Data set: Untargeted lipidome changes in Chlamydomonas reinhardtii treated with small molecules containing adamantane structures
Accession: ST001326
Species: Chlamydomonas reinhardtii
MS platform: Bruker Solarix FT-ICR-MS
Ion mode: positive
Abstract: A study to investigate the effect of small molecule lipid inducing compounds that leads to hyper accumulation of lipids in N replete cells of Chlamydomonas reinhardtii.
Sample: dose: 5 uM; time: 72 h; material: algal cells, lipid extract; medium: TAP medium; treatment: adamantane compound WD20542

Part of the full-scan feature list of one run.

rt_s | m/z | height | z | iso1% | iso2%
1691 | 438.380 | 2.7e6 | 2 | 59 | -
1691 | 736.194 | 1.7e6 | - | - | -
1692 | 876.629 | 5.9e6 | 1 | 61 | -
1692 | 978.833 | 4.5e6 | - | - | -
1692 | 438.360 | 3.3e6 | 2 | 61 | -
1692 | 851.626 | 2.8e6 | 1 | 36 | -
1692 | 979.744 | 2.7e6 | 1 | 40 | -
1692 | 822.655 | 2.5e6 | - | - | -
1693 | 1658.010 | 5.2e6 | 1 | 57 | -
1693 | 739.606 | 4.3e6 | - | - | -
1693 | 425.383 | 1.9e6 | 2 | 52 | -
1693 | 1569.284 | 1.8e6 | 1 | 116 | 60
1693 | 850.555 | 4.4e6 | 1 | 57 | 22
1693 | 740.583 | 1.7e6 | - | - | -
1694 | 1932.438 | 5.1e6 | - | - | -
1694 | 850.623 | 5.0e6 | - | - | -
1694 | 764.620 | 4.6e6 | 1 | 16 | -
1694 | 852.741 | 4.0e6 | - | - | -
1695 | 254.201 | 5.1e6 | - | - | -
1695 | 153.984 | 3.5e6 | - | - | -
1695 | 425.355 | 3.0e6 | 2 | 58 | -
1695 | 425.373 | 2.4e6 | 2 | 59 | -
1695 | 397.323 | 2.2e6 | 2 | 58 | -
1695 | 153.982 | 4.2e6 | - | - | -
1695 | 736.270 | 4.1e6 | - | - | -
1695 | 184.168 | 3.9e6 | - | - | -
1695 | 824.723 | 3.3e6 | 1 | 60 | -
1695 | 824.682 | 2.9e6 | 1 | 64 | -
1695 | 645.563 | 2.0e6 | - | - | -
1695 | 737.831 | 1.9e6 | - | - | -
1696 | 1928.258 | 4.2e6 | - | - | -
1696 | 902.710 | 2.6e6 | 1 | 66 | -
1696 | 1399.907 | 2.1e6 | - | - | -
1697 | 930.521 | 4.7e6 | 1 | 52 | -
1697 | 1149.941 | 1.8e6 | - | - | -
1697 | 153.988 | 1.7e6 | - | - | -
1697 | 758.514 | 6.4e6 | - | - | -
1697 | 736.770 | 3.8e6 | - | - | -
1697 | 763.357 | 1.8e6 | - | - | -
1698 | 368.823 | 4.5e6 | - | - | -
1698 | 931.587 | 3.4e6 | - | - | -
1699 | 184.141 | 3.9e6 | - | - | -
1699 | 736.330 | 6.3e6 | - | - | -
1699 | 1399.996 | 3.3e6 | - | - | -
1699 | 397.313 | 2.9e6 | 2 | 50 | -
1699 | 738.671 | 2.0e6 | - | - | -
1699 | 902.790 | 2.0e6 | 1 | 62 | -
1700 | 368.242 | 7.7e6 | - | - | -
1700 | 368.230 | 2.9e6 | - | - | -
1700 | 736.853 | 1.9e6 | - | - | -
1701 | 368.340 | 7.7e6 | - | - | -
1701 | 736.758 | 5.9e6 | - | - | -
1701 | 737.705 | 4.1e6 | - | - | -
1701 | 759.517 | 3.2e6 | - | - | -
1701 | 1148.936 | 2.1e6 | - | - | -
1701 | 736.779 | 5.2e6 | - | - | -
1701 | 736.800 | 3.6e6 | - | - | -
1701 | 736.216 | 2.1e6 | - | - | -
1701 | 1459.801 | 2.1e6 | - | - | -
1702 | 245.869 | 7.1e6 | - | - | -
1702 | 821.609 | 4.3e6 | - | - | -
1703 | 1447.045 | 2.1e6 | - | - | -
1704 | 931.607 | 4.0e6 | 1 | 28 | -
1704 | 736.232 | 1.9e6 | - | - | -
1705 | 1751.383 | 5.9e6 | - | - | -
1705 | 1032.579 | 4.9e6 | 1 | 75 | 29
1705 | 736.814 | 2.4e6 | 1 | 57 | -
1706 | 245.859 | 6.4e6 | - | - | -
1706 | 397.297 | 4.6e6 | 2 | 51 | -
1706 | 516.423 | 4.3e6 | 2 | 72 | -
1706 | 503.417 | 3.7e6 | 2 | 72 | -
1706 | 795.523 | 3.1e6 | - | - | -
1706 | 736.265 | 2.0e6 | 2 | 139 | -
1706 | 153.984 | 1.7e6 | - | - | -
1707 | 1752.391 | 6.5e6 | 1 | 69 | 30
1707 | 1725.368 | 5.2e6 | 1 | 113 | 83
1707 | 516.443 | 3.3e6 | 2 | 68 | -
1707 | 739.496 | 2.5e6 | - | - | -
1707 | 1446.050 | 2.4e6 | - | - | -
1707 | 1751.806 | 1.9e6 | 1 | 67 | -
1707 | 369.780 | 1.7e6 | - | - | -
1707 | 503.394 | 7.9e6 | 2 | 67 | -
1707 | 930.607 | 6.0e6 | - | - | -
1707 | 1006.583 | 4.3e6 | 1 | 73 | 30
1707 | 1471.948 | 3.2e6 | - | - | -
1708 | 245.868 | 5.4e6 | - | - | -
1708 | 503.436 | 3.3e6 | 2 | 67 | -
1708 | 1009.833 | 2.9e6 | - | - | -
1709 | 880.774 | 1.8e6 | - | - | -
1709 | 736.828 | 1.7e6 | - | - | -
1709 | 794.520 | 5.6e6 | - | - | -
1709 | 245.559 | 4.2e6 | - | - | -
1709 | 905.785 | 1.7e6 | - | - | -
1710 | 878.711 | 5.4e6 | 1 | 64 | -
1710 | 762.415 | 4.9e6 | - | - | -
1710 | 381.326 | 2.3e6 | 2 | 52 | -
1711 | 1945.002 | 2.8e6 | - | - | -
1711 | 1150.950 | 2.2e6 | - | - | -
1711 | 736.298 | 2.6e6 | - | - | -
1711 | 254.200 | 2.0e6 | - | - | -
1711 | 822.673 | 1.9e6 | - | - | -
1712 | 878.644 | 3.3e6 | 1 | 62 | -
1712 | 872.530 | 2.2e6 | - | - | -
1713 | 184.163 | 2.0e6 | - | - | -
1713 | 439.367 | 2.0e6 | 2 | 60 | -
1713 | 736.365 | 7.8e6 | - | - | -
1713 | 736.683 | 6.4e6 | - | - | -
1713 | 736.322 | 4.0e6 | - | - | -
1714 | 184.152 | 7.5e6 | - | - | -
1714 | 930.585 | 5.5e6 | - | - | -
1714 | 853.761 | 1.9e6 | - | - | -
1715 | 1940.785 | 4.7e6 | - | - | -
1715 | 245.516 | 3.3e6 | - | - | -
1715 | 153.983 | 1.9e6 | - | - | -
1716 | 368.267 | 7.4e6 | - | - | -
1716 | 245.874 | 3.1e6 | - | - | -
1716 | 852.702 | 3.0e6 | 1 | 54 | -
1717 | 758.552 | 6.7e6 | 1 | 54 | -
1717 | 822.664 | 2.2e6 | - | - | -
1717 | 254.206 | 2.1e6 | 3 | 48 | -
1717 | 736.808 | 2.0e6 | - | - | -
1717 | 711.546 | 3.0e6 | - | - | -
1717 | 930.545 | 2.6e6 | - | - | -
1717 | 1612.006 | 2.5e6 | - | - | -
1717 | 1459.881 | 2.2e6 | - | - | -
1717 | 737.734 | 1.9e6 | - | - | -
1718 | 245.854 | 1.7e6 | - | - | -
1719 | 184.160 | 5.1e6 | - | - | -
1719 | 1472.956 | 2.8e6 | - | - | -
1719 | 245.874 | 2.7e6 | - | - | -
1719 | 930.443 | 2.5e6 | - | - | -
1719 | 1936.602 | 5.7e6 | - | - | -
1720 | 736.701 | 6.7e6 | - | - | -
1720 | 1611.003 | 2.8e6 | - | - | -
1720 | 931.539 | 1.8e6 | - | - | -
1721 | 1945.008 | 2.9e6 | - | - | -
1721 | 1612.997 | 1.8e6 | - | - | -
1721 | 1473.953 | 1.7e6 | - | - | -
1721 | 381.300 | 3.3e6 | - | - | -
1721 | 758.533 | 3.1e6 | - | - | -
1721 | 368.771 | 2.0e6 | - | - | -
1721 | 736.253 | 1.9e6 | - | - | -
1722 | 758.462 | 2.1e6 | - | - | -
1722 | 736.809 | 1.8e6 | - | - | -
1723 | 795.603 | 2.7e6 | - | - | -
1723 | 184.400 | 2.1e6 | - | - | -
1723 | 368.270 | 5.1e6 | 1 | 10 | -
1723 | 1034.802 | 4.0e6 | 1 | 79 | 35
1723 | 254.205 | 1.7e6 | 3 | 50 | -
1724 | 871.546 | 3.0e6 | - | - | -
1725 | 1035.892 | 7.0e6 | 1 | 43 | 12
1725 | 736.742 | 3.2e6 | - | - | -
1725 | 1458.871 | 2.7e6 | 1 | 94 | -
1725 | 368.328 | 4.7e6 | - | - | -
1725 | 1035.689 | 2.8e6 | 1 | 42 | -
1725 | 736.348 | 2.8e6 | - | - | -
1726 | 1924.127 | 2.9e6 | - | - | -
1726 | 931.601 | 2.8e6 | 1 | 39 | -
1726 | 1152.965 | 2.3e6 | - | - | -
1727 | 736.286 | 1.9e6 | - | - | -
1727 | 245.520 | 3.2e6 | - | - | -
1727 | 762.409 | 1.9e6 | - | - | -
1727 | 736.775 | 1.9e6 | - | - | -
1727 | 1153.930 | 1.8e6 | - | - | -
1728 | 1932.425 | 5.1e6 | - | - | -
1728 | 794.599 | 4.3e6 | - | - | -
1729 | 245.552 | 4.5e6 | - | - | -
1729 | 368.324 | 4.0e6 | - | - | -
1729 | 646.154 | 1.8e6 | - | - | -
1729 | 647.087 | 1.8e6 | - | - | -
1730 | 368.337 | 4.2e6 | - | - | -
1730 | 245.542 | 4.0e6 | - | - | -
1730 | 368.251 | 1.7e6 | - | - | -
1731 | 1936.625 | 5.6e6 | - | - | -
1731 | 245.520 | 2.5e6 | - | - | -
1731 | 1459.873 | 2.1e6 | - | - | -
1731 | 880.783 | 2.1e6 | - | - | -
1732 | 872.549 | 2.1e6 | - | - | -
1733 | 711.551 | 4.2e6 | - | - | -
1733 | 737.680 | 1.9e6 | - | - | -
1733 | 1932.450 | 5.1e6 | - | - | -
1733 | 871.520 | 3.0e6 | - | - | -
1733 | 1924.153 | 3.0e6 | - | - | -
1733 | 1945.033 | 2.7e6 | - | - | -
1734 | 737.409 | 4.1e6 | - | - | -
1734 | 1458.870 | 2.2e6 | - | - | -
1734 | 871.489 | 1.7e6 | 1 | 85 | -
1735 | 736.729 | 2.6e6 | - | - | -
1736 | 1940.793 | 4.5e6 | - | - | -
1736 | 368.270 | 2.8e6 | - | - | -
1737 | 1928.265 | 4.3e6 | - | - | -
1737 | 736.695 | 2.7e6 | - | - | -
1737 | 796.630 | 1.8e6 | - | - | -
1738 | 880.805 | 1.8e6 | - | - | -
1739 | 930.552 | 3.1e6 | - | - | -
1740 | 764.574 | 3.6e6 | 1 | 54 | -
1740 | 821.605 | 2.0e6 | - | - | -
1740 | 647.072 | 1.8e6 | - | - | -
1743 | 368.328 | 3.1e6 | - | - | -
1743 | 739.562 | 3.3e6 | - | - | -
1744 | 794.593 | 4.9e6 | 1 | 49 | -
1744 | 368.821 | 1.8e6 | 2 | 31 | -
1745 | 663.435 | 2.5e6 | 1 | 54 | -
1745 | 646.725 | 2.3e6 | - | - | -
1745 | 758.568 | 2.5e6 | - | - | -
1745 | 821.634 | 2.5e6 | - | - | -
1747 | 784.563 | 2.1e6 | - | - | -
1747 | 1458.869 | 2.0e6 | 1 | 82 | -
1747 | 1928.254 | 4.3e6 | - | - | -
1747 | 1924.112 | 3.0e6 | - | - | -
1747 | 954.868 | 2.1e6 | - | - | -
1748 | 765.550 | 1.7e6 | - | - | -
1749 | 710.533 | 6.0e6 | - | - | -
1749 | 954.815 | 2.2e6 | - | - | -
1749 | 245.529 | 1.7e6 | - | - | -
1749 | 646.129 | 2.0e6 | - | - | -
1750 | 737.426 | 4.5e6 | 1 | 32 | -
1750 | 368.318 | 3.6e6 | - | - | -
1750 | 955.871 | 1.7e6 | - | - | -
1751 | 646.647 | 2.1e6 | - | - | -
1751 | 931.576 | 2.0e6 | - | - | -
1751 | 758.538 | 3.2e6 | - | - | -
1751 | 663.398 | 2.4e6 | 1 | 45 | -
1752 | 710.558 | 6.9e6 | 1 | 46 | -
1753 | 764.604 | 3.2e6 | - | - | -
1753 | 646.532 | 2.4e6 | - | - | -
1753 | 1215.028 | 1.8e6 | - | - | -
1753 | 646.066 | 1.8e6 | - | - | -
1755 | 646.508 | 2.9e6 | - | - | -
1755 | 735.539 | 2.5e6 | - | - | -
1755 | 646.977 | 2.0e6 | - | - | -
1755 | 369.295 | 1.7e6 | 2 | 25 | -
1756 | 1213.021 | 4.1e6 | - | - | -
1756 | 646.561 | 1.9e6 | - | - | -
1757 | 1213.932 | 2.4e6 | 1 | 52 | -
1757 | 734.536 | 5.0e6 | - | - | -
1759 | 1928.201 | 4.5e6 | - | - | -
1759 | 758.567 | 1.8e6 | - | - | -
1760 | 764.547 | 3.1e6 | - | - | -
1761 | 734.580 | 2.4e6 | - | - | -
1761 | 368.269 | 1.9e6 | - | - | -
1761 | 646.553 | 1.7e6 | - | - | -
1762 | 551.592 | 2.0e6 | - | - | -
1763 | 1212.745 | 1.8e6 | - | - | -
1763 | 794.618 | 3.3e6 | - | - | -
1763 | 550.561 | 1.9e6 | - | - | -
1763 | 871.506 | 1.8e6 | - | - | -
1764 | 646.125 | 1.8e6 | - | - | -
1764 | 647.057 | 1.8e6 | - | - | -
1765 | 1214.023 | 3.8e6 | - | - | -
1765 | 930.570 | 2.3e6 | - | - | -
1765 | 765.600 | 1.9e6 | - | - | -
1767 | 646.567 | 1.9e6 | - | - | -
1769 | 1924.061 | 3.0e6 | - | - | -
1769 | 550.588 | 2.8e6 | - | - | -
1769 | 1213.992 | 3.5e6 | - | - | -
1769 | 794.633 | 2.8e6 | - | - | -
1769 | 1212.917 | 2.6e6 | - | - | -
1771 | 646.547 | 2.5e6 | - | - | -
1771 | 646.081 | 1.9e6 | - | - | -
1773 | 550.601 | 3.9e6 | - | - | -
1775 | 647.027 | 1.8e6 | - | - | -
1778 | 1936.502 | 5.8e6 | - | - | -
1778 | 1932.328 | 5.2e6 | - | - | -
1778 | 1212.915 | 2.2e6 | - | - | -
1778 | 1458.778 | 1.7e6 | - | - | -
1779 | 1213.985 | 2.8e6 | 1 | 42 | -
1780 | 1940.697 | 4.7e6 | - | - | -
1780 | 1924.031 | 2.9e6 | - | - | -
1784 | 550.608 | 3.0e6 | - | - | -
1784 | 551.604 | 2.4e6 | - | - | -
1784 | 784.565 | 2.1e6 | - | - | -
1785 | 765.597 | 1.9e6 | - | - | -
1786 | 1932.368 | 5.1e6 | - | - | -
1788 | 551.611 | 2.1e6 | - | - | -
1790 | 646.167 | 1.7e6 | - | - | -
1790 | 802.601 | 2.7e6 | 1 | 65 | -
1790 | 663.411 | 2.2e6 | - | - | -
1790 | 646.631 | 1.9e6 | - | - | -
1791 | 750.586 | 2.0e6 | - | - | -
1791 | 765.596 | 1.9e6 | - | - | -
1792 | 765.572 | 1.7e6 | - | - | -
1794 | 1944.916 | 2.8e6 | - | - | -
1795 | 802.618 | 2.6e6 | - | - | -
1795 | 735.536 | 1.7e6 | - | - | -
1797 | 736.430 | 2.6e6 | - | - | -
1798 | 802.601 | 2.9e6 | - | - | -
1800 | 764.587 | 2.2e6 | - | - | -
1801 | 646.913 | 2.7e6 | - | - | -
1802 | 1940.754 | 4.4e6 | - | - | -
1803 | 802.618 | 3.7e6 | - | - | -
1803 | 663.397 | 2.2e6 | - | - | -
1804 | 763.587 | 7.0e6 | - | - | -
1804 | 663.409 | 2.2e6 | - | - | -
1804 | 550.607 | 2.2e6 | - | - | -
1807 | 738.576 | 4.7e6 | - | - | -
1808 | 750.586 | 2.6e6 | - | - | -
1810 | 647.296 | 1.7e6 | - | - | -
1810 | 802.601 | 3.8e6 | - | - | -
1810 | 724.568 | 3.5e6 | - | - | -
1810 | 1187.024 | 2.6e6 | 1 | 89 | -
1811 | 765.801 | 1.8e6 | - | - | -
1812 | 646.318 | 2.3e6 | - | - | -
1813 | 750.566 | 2.4e6 | - | - | -
1813 | 1186.948 | 2.1e6 | 1 | 77 | -
1814 | 1944.920 | 2.9e6 | - | - | -
1814 | 1940.708 | 4.6e6 | - | - | -
1814 | 1924.042 | 3.0e6 | - | - | -
1814 | 663.409 | 2.1e6 | - | - | -
1816 | 1187.010 | 2.6e6 | - | - | -
1817 | 751.571 | 1.7e6 | - | - | -
1818 | 646.321 | 1.7e6 | - | - | -
1822 | 1928.197 | 4.3e6 | - | - | -
1822 | 646.795 | 2.0e6 | - | - | -
1823 | 724.546 | 3.1e6 | 1 | 51 | -
1823 | 1944.930 | 2.9e6 | - | - | -
1823 | 736.437 | 1.7e6 | - | - | -
1824 | 663.426 | 2.1e6 | - | - | -
1825 | 802.602 | 3.9e6 | - | - | -
1825 | 736.449 | 1.7e6 | 1 | 51 | -
1825 | 1187.022 | 1.7e6 | - | - | -
1826 | 738.557 | 3.0e6 | - | - | -
1826 | 647.247 | 2.2e6 | - | - | -
1828 | 1940.717 | 4.5e6 | - | - | -
1828 | 1932.347 | 5.1e6 | - | - | -
1828 | 1924.049 | 2.9e6 | - | - | -
1829 | 734.553 | 2.8e6 | - | - | -
1829 | 663.410 | 2.4e6 | - | - | -
1830 | 646.735 | 2.3e6 | - | - | -
1831 | 1932.310 | 5.0e6 | - | - | -
1832 | 764.574 | 1.8e6 | - | - | -
1832 | 646.752 | 2.6e6 | - | - | -
1834 | 802.612 | 4.2e6 | 1 | 66 | -
1834 | 647.251 | 1.9e6 | - | - | -
1835 | 1936.476 | 5.6e6 | - | - | -
1835 | 724.544 | 2.9e6 | 1 | 54 | -
1835 | 663.396 | 2.1e6 | - | - | -
1839 | 802.602 | 4.6e6 | - | - | -
1840 | 1940.654 | 4.7e6 | - | - | -
1841 | 710.552 | 1.7e6 | - | - | -
1842 | 734.553 | 2.8e6 | - | - | -
1844 | 803.573 | 2.7e6 | - | - | -
1844 | 803.604 | 2.7e6 | - | - | -
1845 | 646.963 | 1.7e6 | - | - | -
1846 | 802.511 | 2.9e6 | - | - | -
1846 | 663.423 | 2.0e6 | - | - | -
1848 | 646.868 | 3.0e6 | - | - | -
1848 | 725.572 | 1.9e6 | - | - | -
1850 | 646.986 | 2.1e6 | - | - | -
1851 | 802.570 | 4.5e6 | - | - | -
1852 | 751.568 | 1.9e6 | - | - | -
1854 | 802.608 | 4.3e6 | - | - | -
1856 | 646.926 | 2.4e6 | - | - | -
1858 | 724.568 | 2.7e6 | - | - | -
1858 | 646.458 | 2.3e6 | - | - | -
1858 | 647.394 | 1.9e6 | - | - | -
1860 | 663.395 | 2.4e6 | 1 | 50 | -
1864 | 1924.028 | 3.0e6 | - | - | -
1864 | 1940.690 | 4.6e6 | - | - | -
1865 | 663.421 | 2.6e6 | - | - | -
1866 | 750.583 | 4.4e6 | - | - | -
1866 | 1940.717 | 4.6e6 | - | - | -
1866 | 776.555 | 1.8e6 | - | - | -
1867 | 646.991 | 1.7e6 | - | - | -
1869 | 1936.521 | 5.5e6 | - | - | -
1869 | 647.019 | 2.6e6 | - | - | -
1870 | 1932.342 | 5.0e6 | - | - | -
1870 | 1944.923 | 2.9e6 | - | - | -
1873 | 734.529 | 2.0e6 | 1 | 65 | -
1874 | 1924.044 | 3.0e6 | - | - | -
1874 | 647.026 | 2.7e6 | - | - | -
1874 | 776.597 | 2.3e6 | - | - | -
1875 | 647.050 | 2.1e6 | - | - | -
1877 | 647.010 | 2.2e6 | - | - | -
1878 | 738.562 | 2.9e6 | - | - | -
1879 | 1944.881 | 2.9e6 | - | - | -
1880 | 647.475 | 1.7e6 | - | - | -
1881 | 1924.002 | 2.9e6 | - | - | -
1881 | 647.460 | 2.0e6 | - | - | -
1882 | 1932.300 | 5.0e6 | - | - | -
1882 | 663.421 | 2.2e6 | - | - | -
1883 | 750.498 | 2.0e6 | - | - | -
1884 | 1940.680 | 4.6e6 | - | - | -
1884 | 802.603 | 3.4e6 | - | - | -
1885 | 738.578 | 3.1e6 | - | - | -
1886 | 647.414 | 2.0e6 | - | - | -
1888 | 646.604 | 2.0e6 | - | - | -
1890 | 1940.687 | 4.5e6 | - | - | -
1891 | 751.585 | 2.1e6 | - | - | -
1892 | 724.542 | 2.1e6 | - | - | -
1893 | 647.586 | 2.2e6 | - | - | -
1894 | 736.594 | 3.9e6 | - | - | -
1895 | 1924.002 | 3.0e6 | - | - | -
1895 | 647.159 | 2.8e6 | - | - | -
1897 | 1936.480 | 5.6e6 | - | - | -
1899 | 764.583 | 2.0e6 | - | - | -
1900 | 646.729 | 2.1e6 | - | - | -
1900 | 766.490 | 2.0e6 | - | - | -
1900 | 647.109 | 2.4e6 | - | - | -
1901 | 750.542 | 2.5e6 | - | - | -
